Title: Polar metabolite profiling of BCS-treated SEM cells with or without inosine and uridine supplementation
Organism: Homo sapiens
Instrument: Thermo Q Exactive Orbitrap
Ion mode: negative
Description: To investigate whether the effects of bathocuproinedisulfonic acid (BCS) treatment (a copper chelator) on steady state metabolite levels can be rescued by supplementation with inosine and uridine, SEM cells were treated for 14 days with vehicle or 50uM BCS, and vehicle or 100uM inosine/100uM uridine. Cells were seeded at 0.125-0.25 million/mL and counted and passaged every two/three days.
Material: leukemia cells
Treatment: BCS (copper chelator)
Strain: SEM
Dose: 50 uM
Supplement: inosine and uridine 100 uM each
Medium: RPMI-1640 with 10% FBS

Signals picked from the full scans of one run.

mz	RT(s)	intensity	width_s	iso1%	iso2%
444.948	930	2.8e5	25	-	-
444.965	930	7.0e4	19	-	-
138.972	930	2.9e4	32	-	-
380.863	930	2.8e4	46	-	-
273.942	930	2.3e4	10	-	-
123.021	930	2.2e4	13	-	-
414.845	930	2.1e4	24	-	-
175.033	931	4.5e4	21	-	-
124.005	931	3.5e4	38	-	-
174.964	931	2.7e4	18	-	-
135.058	931	2.3e4	7	-	-
485.134	931	2.2e4	11	-	-
112.990	932	2.1e5	17	-	-
428.933	932	3.9e4	49	-	-
174.938	932	2.9e4	60	-	-
189.041	932	2.3e4	18	-	-
341.109	932	2.2e4	12	-	-
790.941	933	5.6e4	50	53	-
446.943	933	4.5e4	23	-	-
166.045	933	2.9e4	41	-	-
394.930	933	2.5e4	19	-	-
167.019	933	2.1e4	11	-	-
164.000	933	2.0e4	7	-	-
315.000	933	2.0e4	5	-	-
226.182	933	2.0e4	7	-	-
277.943	934	1.7e5	131	-	-
780.965	934	7.5e4	26	-	-
394.986	934	6.1e4	17	-	-
157.052	934	3.1e4	19	-	-
487.201	934	2.8e4	22	-	-
124.989	934	2.7e4	41	-	-
335.902	934	2.0e4	15	-	-
188.983	936	3.0e4	79	-	-
215.014	936	2.8e4	41	-	-
401.036	936	2.2e4	30	-	-
129.021	937	1.2e6	8	-	-
80.965	937	6.8e5	5	-	-
394.938	937	7.4e4	112	-	-
359.026	937	6.8e4	18	-	-
247.987	937	5.0e4	28	-	-
427.958	937	3.3e4	55	-	-
239.140	937	2.8e4	28	-	-
197.978	937	2.7e4	36	-	-
244.994	937	2.5e4	15	-	-
274.950	937	2.5e4	6	-	-
515.231	937	2.0e4	13	-	-
205.000	937	2.0e4	8	-	-
779.962	938	1.7e5	29	-	-
175.018	938	5.3e4	19	-	-
781.960	938	4.6e4	22	-	-
185.970	938	3.2e4	32	-	-
275.041	938	2.7e4	24	-	-
194.047	938	2.5e4	15	-	-
185.119	938	2.5e4	53	-	-
155.011	938	2.4e4	21	-	-
94.977	938	2.4e4	21	-	-
360.971	938	2.3e4	11	-	-
170.834	938	2.1e4	13	-	-
137.045	938	2.0e4	7	-	-
257.925	939	5.5e4	110	-	-
277.144	939	2.0e4	13	-	-
80.965	940	6.9e5	7	-	-
389.475	940	2.0e5	27	32	-
184.962	940	3.9e4	30	-	-
118.024	940	2.2e4	16	-	-
314.006	942	3.4e4	81	-	-
111.030	942	2.0e4	27	-	-
96.960	943	6.2e5	17	-	-
364.981	943	3.9e4	17	-	-
185.156	943	2.8e4	55	-	-
293.997	943	2.4e4	40	-	-
301.020	943	2.3e4	10	-	-
226.182	943	2.2e4	7	-	-
94.984	944	2.5e4	10	-	-
183.000	944	2.3e4	16	-	-
586.993	945	2.8e4	43	-	-
112.989	947	1.9e5	5	-	-
394.944	947	5.2e4	43	-	-
375.038	947	3.1e4	30	-	-
151.041	947	2.7e4	51	-	-
90.028	947	2.5e4	10	-	-
543.952	947	2.4e4	11	-	-
337.898	947	2.4e4	30	-	-
117.057	947	2.2e4	11	-	-
175.018	948	5.0e4	26	-	-
217.036	948	3.2e4	18	-	-
184.026	948	2.7e4	23	-	-
288.975	948	2.4e4	56	-	-
228.161	948	2.1e4	11	-	-
242.962	948	2.1e4	15	-	-
371.975	949	3.3e4	79	-	-
310.878	949	2.5e4	32	-	-
102.020	949	2.3e4	18	-	-
185.010	949	2.2e4	12	-	-
273.942	949	2.2e4	40	-	-
260.929	949	2.1e4	26	-	-
243.180	949	2.1e4	10	-	-
363.977	950	2.8e5	22	-	-
310.902	950	3.0e4	18	-	-
130.089	950	3.0e4	35	-	-
394.754	950	2.5e4	15	-	-
287.953	950	2.2e4	13	-	-
87.009	951	3.6e5	93	-	-
329.925	951	2.5e4	9	-	-
233.031	951	2.3e4	27	-	-
222.983	951	2.3e4	12	-	-
405.031	954	1.1e5	21	-	-
485.134	954	3.0e4	44	-	-
258.008	954	2.4e4	43	-	-
333.019	954	2.4e4	11	-	-
112.990	955	1.9e5	11	-	-
244.987	955	2.4e4	34	-	-
216.052	955	2.2e4	10	-	-
177.093	955	2.1e4	23	-	-
163.016	955	2.1e4	10	-	-
174.964	956	3.1e4	23	-	-
260.918	956	3.0e4	50	-	-
215.020	956	2.4e4	15	-	-
169.099	956	2.3e4	57	-	-
153.994	956	2.2e4	12	-	-
297.917	956	2.2e4	27	-	-
151.995	956	2.1e4	29	-	-
80.965	957	7.2e5	13	-	-
468.959	957	2.9e4	74	-	-
166.024	957	2.5e4	13	-	-
127.078	957	2.2e4	35	-	-
200.003	957	2.2e4	10	-	-
408.899	957	2.0e4	10	-	-
332.897	959	2.6e4	16	-	-
121.001	959	2.2e4	33	-	-
289.029	959	2.0e4	22	-	-
124.005	960	3.1e4	22	-	-
197.978	960	3.0e4	61	-	-
94.977	960	2.7e4	17	-	-
309.985	960	2.3e4	24	-	-
381.988	961	3.9e5	22	18	-
259.921	961	4.1e4	188	-	-
501.216	961	3.3e4	60	-	-
276.901	961	2.4e4	24	-	-
112.989	962	2.0e5	6	-	-
280.903	962	4.4e4	149	-	-
389.985	962	2.9e4	62	-	-
180.031	962	2.7e4	21	-	-
123.021	962	2.5e4	32	-	-
178.052	962	2.2e4	11	-	-
550.919	964	3.7e4	64	-	-
170.997	964	3.2e4	52	-	-
269.212	964	2.4e4	16	-	-
215.014	964	2.1e4	21	-	-
326.052	965	2.5e4	13	-	-
193.025	965	2.2e4	10	-	-
189.042	965	2.2e4	36	-	-
80.965	966	6.5e5	5	-	-
124.989	966	2.8e4	21	-	-
430.864	966	2.3e4	34	-	-
533.059	967	8.2e4	19	-	-
196.904	967	3.5e4	92	-	-
350.861	967	3.2e4	85	-	-
136.941	967	2.8e4	85	-	-
426.022	967	2.8e4	41	-	-
127.041	967	2.3e4	11	-	-
295.885	967	2.0e4	7	-	-
259.046	968	2.6e4	12	-	-
184.962	968	2.6e4	11	-	-
194.047	968	2.3e4	13	-	-
341.109	968	2.2e4	17	-	-
112.990	970	1.9e5	10	-	-
175.033	970	5.9e4	30	-	-
153.993	970	2.7e4	22	-	-
129.021	971	1.1e6	7	-	-
199.026	971	3.0e4	15	-	-
224.057	971	2.1e4	10	-	-
144.977	971	2.1e4	23	-	-
261.966	972	1.0e5	40	-	-
134.962	972	3.3e4	152	-	-
188.021	972	2.3e4	30	-	-
174.014	972	2.2e4	43	-	-
131.073	972	2.2e4	10	-	-
431.970	973	2.8e4	19	-	-
550.068	973	2.6e4	10	-	-
234.933	973	2.2e4	21	-	-
269.131	974	2.1e4	10	-	-
184.992	976	2.6e4	13	-	-
269.212	976	2.4e4	11	-	-
226.182	976	2.4e4	56	-	-
234.922	976	2.1e4	12	-	-
406.903	977	1.4e5	107	-	-
358.881	977	3.5e4	130	-	-
174.964	977	3.3e4	27	-	-
174.938	977	3.0e4	22	-	-
487.200	977	2.8e4	33	-	-
586.993	977	2.0e4	12	-	-
127.005	978	3.9e5	6	-	-
112.989	978	1.6e5	5	-	-
215.003	978	4.6e4	117	-	-
395.000	978	3.6e4	52	-	-
398.957	978	2.8e4	36	-	-
375.038	978	2.3e4	15	-	-
570.998	979	2.0e5	16	21	-
288.950	979	8.3e4	61	-	-
